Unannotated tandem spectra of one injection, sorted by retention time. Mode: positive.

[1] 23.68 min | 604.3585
463.324 100

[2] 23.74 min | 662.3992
184.049 11
194.037 4
263.293 6
335.201 9
340.204 6
366.346 5
464.381 8
491.260 10
517.569 13
521.486 100
539.493 12
546.474 4
575.431 11
604.350 6
615.893 16
619.355 12
626.422 5
644.423 38

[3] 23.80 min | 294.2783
109.119 9
128.083 9
137.113 8
179.191 10
182.125 16
193.169 17
196.143 35
198.157 9
210.245 17
212.150 10
224.222 10
245.299 15
247.255 9
259.193 51
263.194 17
265.228 88
276.282 15
277.198 100

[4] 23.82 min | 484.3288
184.073 10
312.317 4
341.304 28
342.307 22
343.311 100

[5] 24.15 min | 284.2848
247.233 8
248.220 18
249.184 52
266.204 26
267.252 100

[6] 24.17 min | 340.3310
95.117 23
99.126 9
109.090 27
111.131 11
117.051 4
123.152 55
139.053 4
145.104 10
151.101 9
167.172 6
179.218 8
195.111 8
209.187 5
244.203 9
249.218 55
267.267 100
297.107 5

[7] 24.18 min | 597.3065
341.402 6
455.197 100
499.432 7
578.489 4
580.450 6

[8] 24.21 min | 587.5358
302.034 10
303.061 9
320.157 11
321.040 12
341.336 19
342.244 32
395.339 18
396.415 37
446.218 12
447.334 15
489.418 13
527.216 10
542.364 11
545.430 11
568.935 10
569.583 30
570.556 16
587.539 100

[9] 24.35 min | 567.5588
163.078 15
267.108 7
275.018 15
279.250 7
282.236 10
284.299 41
285.267 30
336.233 7
342.700 9
381.448 10
395.348 9
413.298 10
425.480 22
426.382 100
459.480 12
495.513 52
549.257 98
550.328 17

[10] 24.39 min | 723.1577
184.073 100
185.077 6
301.251 16
341.305 5
625.511 6

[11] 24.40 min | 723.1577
295.853 11
393.073 10
439.266 23
456.144 22
484.165 16
520.386 14
524.282 14
581.422 32
582.681 100
599.614 32
624.601 21
663.594 19
679.392 22
687.474 12
690.558 22
704.522 97
705.484 42
706.805 12

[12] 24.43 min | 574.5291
308.123 21
341.368 32
342.670 7
433.845 100
434.479 37
538.274 5
546.378 7
556.372 40
557.350 5
572.174 5

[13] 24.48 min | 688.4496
184.059 100
185.122 9
331.340 8
349.326 22
366.410 8
404.154 7
407.156 8
503.491 19
505.617 8
547.450 27
565.535 15
600.440 8
627.375 28
628.465 10
645.526 10
646.401 9
670.481 42
671.521 27

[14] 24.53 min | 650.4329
183.972 46
251.179 13
383.986 11
385.033 14
463.374 12
509.234 12
510.039 16
519.460 10
524.371 100
527.459 16
539.749 11
552.457 21
553.601 11
576.463 17
631.139 14
632.685 35
633.523 22
634.333 10

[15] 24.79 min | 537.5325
281.132 11
282.113 9
365.268 5
452.017 5
463.154 13
474.191 4
477.319 11
479.075 7
492.451 5
504.087 44
519.418 35
520.097 100

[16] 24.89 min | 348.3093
109.102 19
113.059 33
160.074 17
230.140 69
241.923 20
316.908 18
330.277 35
348.314 100

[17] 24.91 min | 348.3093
138.183 9
151.140 10
185.205 23
205.116 14
223.203 10
228.199 19
234.067 19
264.194 49
280.222 35
285.198 23
291.171 15
299.223 13
305.250 10
319.212 50
329.223 14
330.308 100
331.192 10

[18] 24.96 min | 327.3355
117.072 16
121.079 16
177.142 6
239.255 6
241.170 11
250.972 72
252.035 10
255.274 10
281.255 100
282.301 62
309.163 41

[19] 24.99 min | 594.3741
341.262 67
392.271 5
453.349 8
464.293 21
482.302 100
576.356 13
594.377 5

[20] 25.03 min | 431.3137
208.930 9
210.934 5
312.328 6
318.947 59
320.868 100
321.996 8
395.341 6
413.246 44
414.348 4

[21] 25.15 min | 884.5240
681.634 9
699.652 36
717.566 16
743.638 5
761.677 5
797.517 83
825.488 13
841.570 5
848.579 19
866.557 100

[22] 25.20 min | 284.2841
247.254 5
248.207 24
249.195 49
266.235 42
267.230 100

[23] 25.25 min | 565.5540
282.254 52
283.246 100
284.280 52
393.417 5
547.484 6
548.508 7

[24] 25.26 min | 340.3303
97.130 13
117.072 25
186.106 7
214.139 18
225.949 25
228.286 23
265.225 15
266.263 38
269.261 33
295.267 13
298.304 8
308.154 25
309.363 20
313.145 12
322.259 100
323.255 90
324.332 23
325.376 12

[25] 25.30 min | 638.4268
128.953 6
165.031 6
167.979 5
184.074 6
194.021 11
341.307 7
353.187 18
354.190 23
393.087 9
394.088 9
398.137 5
465.236 11
525.176 12
526.179 35
526.280 13
581.241 16
582.239 100
582.314 13

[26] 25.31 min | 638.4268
354.220 5
372.098 4
515.436 6
526.538 16
581.395 20
582.289 100
583.436 5
620.256 6

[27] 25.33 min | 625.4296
180.978 14
313.237 21
339.306 45
341.244 57
344.142 25
365.253 17
406.259 100
407.196 91
417.269 18
452.195 19
485.530 25
516.334 19
527.463 20
539.985 14
567.473 43
581.388 14
601.979 14
607.361 47

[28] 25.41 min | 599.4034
219.174 96
220.177 100
221.180 35
501.349 4
556.310 6

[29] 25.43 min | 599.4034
223.274 26
313.303 52
317.325 20
341.379 18
343.262 27
355.353 21
393.408 30
399.372 17
458.210 19
466.410 19
501.518 79
507.052 19
513.124 20
539.394 22
543.763 31
544.378 19
556.384 100
581.256 68

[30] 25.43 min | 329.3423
98.984 100
137.056 5
174.991 15
176.989 7
184.206 7
185.210 8
187.111 10
198.857 4
203.068 5
255.119 8
268.265 12
311.230 4
324.050 5
325.188 5

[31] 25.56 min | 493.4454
184.125 19
205.109 34
224.919 20
251.159 21
275.324 30
299.342 52
341.273 65
357.247 59
375.420 24
377.369 19
385.192 22
403.376 55
408.000 22
419.304 50
433.431 80
439.358 70
475.488 100
477.476 37

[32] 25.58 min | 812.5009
120.966 7
184.073 100
207.998 45
266.284 5
313.273 15
341.304 5
605.551 10
627.530 4
653.477 6
671.487 6

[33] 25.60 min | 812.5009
184.112 4
207.960 9
449.284 4
605.580 11
627.665 5
653.662 5
671.595 28
689.722 4
714.641 13
725.530 24
751.767 6
753.537 31
769.605 8
776.657 14
794.526 100
795.551 7

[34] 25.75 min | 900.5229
341.315 4
526.257 7
616.428 7
639.633 7
640.584 36
658.726 5
679.647 6
697.536 6
715.595 25
795.617 4
813.606 16
840.677 5
841.518 23
857.500 8
864.612 21
882.091 22
882.740 100
883.614 6

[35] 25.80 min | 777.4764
135.081 10
163.148 4
176.812 5
184.073 14
191.143 100
318.142 6
321.183 5
323.198 10
377.245 5
430.126 4
565.508 4
636.417 8
777.485 16

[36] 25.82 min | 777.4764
377.255 23
424.205 13
451.338 12
463.254 14
475.254 14
624.560 27
636.610 43
640.435 42
653.641 30
654.576 40
679.634 53
696.478 100
697.545 13
717.920 20
734.435 76
744.733 14
759.358 26
768.337 22

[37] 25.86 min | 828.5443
184.039 9
741.523 4
792.589 29
810.559 100
811.255 5

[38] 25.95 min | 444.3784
137.058 7
301.217 5
311.278 6
356.393 4
359.165 7
381.332 34
386.150 9
387.145 6
398.466 6
399.438 100
402.399 5
416.385 5
426.515 25
427.359 21

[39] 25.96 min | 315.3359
147.104 10
169.090 10
179.192 21
181.112 14
187.136 32
188.972 17
211.180 10
213.106 10
231.227 20
237.201 8
241.173 40
243.139 8
258.854 11
259.934 7
269.085 44
283.145 9
297.257 100
298.099 28

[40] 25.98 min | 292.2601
101.057 10
148.101 12
149.167 5
159.173 5
189.081 6
194.195 5
210.237 4
220.133 5
221.155 7
222.232 24
232.198 8
236.261 6
246.156 8
250.248 10
256.202 5
257.253 18
274.286 100
275.054 26

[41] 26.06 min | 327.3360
98.984 100
118.934 16
161.131 13
184.205 32
229.817 13
235.240 13
263.909 12
275.058 14

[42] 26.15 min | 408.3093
95.079 15
172.189 16
228.139 15
240.058 21
244.240 19
275.249 20
277.277 12
278.305 31
280.234 30
296.179 24
344.174 13
348.188 17
363.236 16
372.351 14
380.237 17
389.717 74
390.396 100
391.207 45

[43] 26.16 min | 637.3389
165.031 16
241.062 7
297.125 13
353.187 100
525.219 26
581.280 98
637.342 90

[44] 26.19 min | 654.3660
197.133 71
341.199 31
360.183 26
370.020 31
388.381 34
397.392 53
508.656 28
509.420 59
531.425 39
556.341 100
558.423 28
567.266 65
570.306 25
596.373 37
611.430 57
636.393 33
637.683 23
646.268 41

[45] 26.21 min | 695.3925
117.091 5
184.073 6
353.187 20
506.353 4
581.279 39
637.341 100

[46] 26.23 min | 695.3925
410.384 9
438.305 17
456.300 12
493.680 16
506.392 37
521.447 9
524.392 11
571.840 14
596.718 8
597.647 15
614.791 11
621.252 9
631.590 9
637.393 100
639.524 10
651.568 15
676.704 24
677.662 19

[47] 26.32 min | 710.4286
121.065 4
171.116 8
184.073 7
189.127 13
353.187 28
525.218 5
569.425 11
581.278 58
637.341 100
710.432 9

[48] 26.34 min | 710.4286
569.474 6
612.550 11
637.303 100
691.672 4
692.457 5

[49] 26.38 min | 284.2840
150.088 4
164.160 4
227.274 4
247.212 6
248.243 46
249.237 47
266.237 75
267.246 100

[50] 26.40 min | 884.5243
663.544 6
681.635 6
699.662 41
717.491 10
743.606 5
761.728 4
779.692 4
797.515 83
825.649 12
841.708 5
848.649 16
866.559 100
867.492 6

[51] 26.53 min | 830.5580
183.992 13
496.333 11
689.524 13
690.512 9
794.532 16
812.550 100

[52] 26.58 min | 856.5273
184.073 100
185.076 5
310.309 5
341.304 19
769.474 7

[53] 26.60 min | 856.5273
341.337 4
679.566 7
715.550 10
769.492 12
797.564 9
813.638 8
820.521 16
838.593 100

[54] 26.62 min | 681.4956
341.322 23
396.194 26
413.257 24
461.272 18
495.390 20
507.380 34
553.566 20
557.461 19
601.486 25
608.248 24
609.568 29
613.895 22
623.551 35
626.733 22
637.403 23
657.539 24
663.567 100
664.579 49

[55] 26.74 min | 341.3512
97.098 21
163.115 14
193.120 20
212.232 16
237.184 21
241.258 18
259.183 25
267.231 76
272.948 14
281.238 29
285.283 35
295.222 14
296.293 35
299.164 18
307.258 15
311.234 16
313.360 30
323.235 100

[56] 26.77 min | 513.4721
230.177 100
301.188 7
327.228 12
347.261 8
373.173 8
387.281 9
393.436 10
428.160 13
437.423 8
439.277 8
450.524 19
452.274 9
453.332 11
455.327 11
468.415 26
495.334 51
496.304 28
501.400 13

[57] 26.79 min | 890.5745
184.035 6
506.399 7
524.421 7
705.735 8
716.562 20
717.675 7
728.633 5
746.578 75
749.581 8
754.523 32
760.502 24
790.472 13
803.666 23
831.560 11
836.716 8
854.699 13
872.596 100
873.345 6

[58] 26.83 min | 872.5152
184.078 5
341.340 5
496.317 6
687.728 6
713.606 5
731.713 13
774.601 5
785.479 38
796.589 5
813.515 5
829.386 9
836.583 13
854.560 100

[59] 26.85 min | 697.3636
120.966 5
184.073 5
341.305 5
556.405 6
577.520 16
599.500 27
637.304 100
638.307 5
653.378 7

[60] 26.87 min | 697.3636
285.209 8
431.051 13
538.182 10
551.497 8
555.506 16
556.498 14
573.452 9
577.703 16
599.560 100
637.380 57
638.476 16
651.793 9
653.560 8
654.432 28
661.753 9
678.677 18
679.447 43
687.935 8

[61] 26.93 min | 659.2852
342.315 55
441.676 47
561.447 86
640.923 100
641.590 40
651.602 48

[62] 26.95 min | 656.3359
159.104 21
185.111 15
186.018 17
203.259 15
283.308 13
318.314 15
342.366 17
389.145 16
393.841 16
461.551 25
511.871 21
598.357 17
600.297 22
607.264 25
612.363 52
613.393 100
638.464 39
639.543 36

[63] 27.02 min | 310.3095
109.132 2
128.082 4
135.068 2
142.112 5
149.144 3
155.996 7
163.127 2
170.085 8
198.158 5
212.184 8
226.145 4
240.261 8
247.200 19
254.291 7
265.286 13
292.202 3
293.294 7
310.307 100

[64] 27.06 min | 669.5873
293.206 20
313.232 14
327.277 19
329.060 37
341.319 12
364.199 15
383.282 22
413.063 13
459.286 12
483.800 16
499.472 24
512.421 16
571.372 17
610.396 32
613.388 15
625.235 18
627.473 13
651.516 100

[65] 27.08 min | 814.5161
629.468 14
647.512 8
673.573 11
727.425 100
755.522 10
778.546 5
796.509 21
797.406 6

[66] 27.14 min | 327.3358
137.130 6
242.732 5
250.931 100
253.237 22
255.170 5
263.212 16
267.228 10
268.196 10
269.186 6
281.217 75
282.266 5
285.302 6
309.304 30

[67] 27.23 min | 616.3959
350.145 7
392.272 100
504.279 6
557.352 6
598.457 12
599.842 5
607.559 21

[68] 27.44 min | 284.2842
247.170 7
248.225 51
249.210 45
265.264 4
266.205 87
267.218 100

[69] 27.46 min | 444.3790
184.014 8
209.065 22
246.267 10
253.143 18
290.016 12
304.180 9
311.200 26
363.406 12
381.292 36
383.972 17
386.014 10
399.250 60
400.101 13
402.207 12
426.296 100
427.268 76
429.757 10
435.117 16

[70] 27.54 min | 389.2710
170.040 10
206.006 29
306.170 49
372.243 100
389.267 37

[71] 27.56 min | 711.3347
417.479 43
424.442 40
429.424 36
539.270 34
569.517 99
587.389 68
588.538 48
612.155 78
638.504 33
649.643 51
650.598 49
651.981 34
652.619 39
666.552 69
668.166 38
680.957 58
692.522 99
693.490 100

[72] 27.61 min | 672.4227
531.412 100
574.498 14
613.334 4
654.499 5

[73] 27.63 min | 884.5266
341.357 5
508.454 4
681.624 10
699.637 60
717.600 14
743.740 7
761.583 6
797.617 94
798.671 4
825.564 15
841.553 11
848.579 34
866.540 100

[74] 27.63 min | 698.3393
184.073 4
218.117 5
329.098 8
330.099 7
341.301 4
540.399 4
541.156 12
542.159 39
558.415 5
597.219 21
598.222 100
638.384 6
654.284 72

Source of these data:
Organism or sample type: Mus musculus
Instrument: LTQ Orbitrap Velos
Material: brain cortex
Time: 1 days
Treatment: wild-type West Nile virus
Method: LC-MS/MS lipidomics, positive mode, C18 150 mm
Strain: C57BL/6J
Extract: MPLEx chloroform/methanol, lipid phase
Data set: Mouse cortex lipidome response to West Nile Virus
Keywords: omics, lipidomics, WNV
